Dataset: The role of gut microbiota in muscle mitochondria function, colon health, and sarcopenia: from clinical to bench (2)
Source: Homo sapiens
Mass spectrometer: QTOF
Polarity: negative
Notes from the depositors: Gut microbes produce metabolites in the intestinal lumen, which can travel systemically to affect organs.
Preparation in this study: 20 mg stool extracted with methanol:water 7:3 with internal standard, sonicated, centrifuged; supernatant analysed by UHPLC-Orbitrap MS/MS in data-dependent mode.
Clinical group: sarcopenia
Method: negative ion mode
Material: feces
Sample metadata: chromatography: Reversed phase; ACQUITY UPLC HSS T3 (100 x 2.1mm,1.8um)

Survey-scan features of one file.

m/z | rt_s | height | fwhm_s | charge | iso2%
119.037 | 250 | 3.0e2 | 4 | - | -
239.129 | 250 | 3.6e2 | 2 | - | -
569.331 | 251 | 3.8e2 | 2 | - | -
289.165 | 251 | 3.7e2 | 2 | - | -
143.071 | 251 | 2.6e2 | 5 | - | -
231.160 | 252 | 5.5e2 | 2 | - | -
145.862 | 252 | 3.6e2 | 6 | - | -
310.129 | 252 | 7.5e2 | 3 | - | -
201.889 | 252 | 5.5e2 | 36 | - | -
305.150 | 252 | 5.0e2 | 3 | - | -
99.926 | 252 | 3.3e2 | 8 | - | -
463.306 | 253 | 1.3e3 | 3 | 1 | -
561.272 | 253 | 9.4e2 | 3 | - | -
317.196 | 253 | 4.2e2 | 4 | - | -
514.892 | 253 | 3.1e2 | 8 | - | -
166.834 | 253 | 2.7e2 | 7 | - | -
187.861 | 253 | 4.2e2 | 17 | - | -
231.124 | 253 | 3.8e2 | 3 | - | -
245.139 | 253 | 3.7e2 | 3 | - | -
227.129 | 253 | 3.3e2 | 7 | - | -
113.989 | 253 | 3.1e2 | 10 | - | -
165.912 | 254 | 3.2e2 | 12 | - | -
317.175 | 254 | 7.5e2 | 3 | - | -
241.107 | 254 | 6.2e2 | 2 | - | -
203.886 | 254 | 3.2e2 | 22 | - | -
187.098 | 254 | 2.7e2 | 3 | - | -
138.020 | 255 | 1.4e3 | 4 | - | -
599.286 | 255 | 6.7e2 | 2 | - | -
103.920 | 255 | 4.5e2 | 41 | - | -
245.895 | 256 | 3.3e2 | 11 | - | -
197.903 | 256 | 5.9e2 | 37 | - | -
199.762 | 256 | 2.8e2 | 4 | - | -
194.928 | 257 | 1.1e3 | 75 | - | -
310.129 | 257 | 1.0e3 | 3 | - | -
828.390 | 257 | 5.3e2 | 2 | - | -
117.020 | 257 | 4.8e2 | 267 | - | -
256.822 | 257 | 3.6e2 | 5 | - | -
149.009 | 257 | 6.0e2 | 3 | - | -
313.949 | 257 | 5.1e2 | 3 | - | -
97.960 | 257 | 3.1e2 | 3 | - | -
354.191 | 258 | 6.2e2 | 2 | - | -
313.118 | 258 | 5.1e2 | 2 | - | -
254.948 | 258 | 3.4e2 | 19 | - | -
385.168 | 258 | 1.0e3 | 5 | - | -
345.134 | 258 | 8.8e2 | 5 | - | -
199.098 | 258 | 3.6e2 | 16 | - | -
210.950 | 258 | 2.9e2 | 4 | - | -
257.131 | 258 | 2.8e2 | 3 | - | -
119.037 | 259 | 2.9e2 | 3 | - | -
573.102 | 259 | 4.0e2 | 5 | - | -
408.128 | 259 | 3.7e2 | 3 | - | -
167.035 | 260 | 5.2e2 | 4 | - | -
325.911 | 260 | 4.4e2 | 2 | - | -
201.025 | 260 | 3.6e2 | 9 | - | -
293.102 | 260 | 1.4e3 | 3 | - | -
164.066 | 260 | 1.2e3 | 3 | - | -
483.095 | 260 | 1.1e3 | 3 | - | -
333.061 | 260 | 7.4e2 | 3 | - | -
356.098 | 260 | 7.2e2 | 2 | - | -
247.074 | 260 | 3.8e2 | 2 | - | -
120.076 | 261 | 5.5e2 | 3 | - | -
122.894 | 261 | 5.0e2 | 42 | - | -
246.075 | 261 | 8.9e2 | 6 | - | -
395.090 | 261 | 6.2e2 | 3 | - | -
433.113 | 261 | 5.8e2 | 3 | - | -
230.082 | 261 | 4.1e2 | 2 | - | -
317.149 | 261 | 3.5e2 | 3 | - | -
194.955 | 261 | 2.8e2 | 3 | - | -
165.913 | 261 | 2.6e2 | 3 | - | -
193.050 | 262 | 7.0e2 | 4 | - | -
170.884 | 262 | 4.6e2 | 36 | - | -
184.880 | 262 | 3.2e2 | 19 | - | -
359.113 | 262 | 1.0e3 | 4 | - | -
422.107 | 262 | 6.2e2 | 4 | - | -
347.150 | 262 | 4.6e2 | 2 | - | -
693.275 | 263 | 4.5e2 | 2 | - | -
466.234 | 263 | 4.3e2 | 3 | - | -
119.947 | 263 | 4.2e2 | 35 | - | -
519.953 | 263 | 3.3e2 | 2 | - | -
285.964 | 263 | 3.2e2 | 4 | - | -
521.952 | 263 | 3.2e2 | 2 | - | -
1036.992 | 263 | 3.2e2 | 13 | - | -
335.161 | 263 | 1.4e3 | 3 | - | -
259.145 | 263 | 9.8e2 | 3 | - | -
303.135 | 263 | 9.0e2 | 5 | - | -
424.123 | 263 | 6.1e2 | 3 | - | -
243.124 | 263 | 5.5e2 | 3 | - | -
265.075 | 263 | 4.9e2 | 2 | - | -
425.949 | 263 | 4.3e2 | 2 | - | -
450.016 | 264 | 8.4e2 | 3 | - | -
195.066 | 264 | 6.2e2 | 4 | - | -
485.992 | 264 | 3.9e2 | 2 | - | -
145.087 | 264 | 3.4e2 | 2 | - | -
439.831 | 264 | 1.0e3 | 3 | - | -
163.040 | 264 | 7.7e2 | 4 | - | -
248.979 | 265 | 1.0e3 | 4 | - | -
441.827 | 265 | 9.9e2 | 3 | - | -
323.975 | 265 | 6.9e2 | 4 | - | -
232.984 | 265 | 5.8e2 | 4 | - | -
90.035 | 265 | 4.2e2 | 2 | - | -
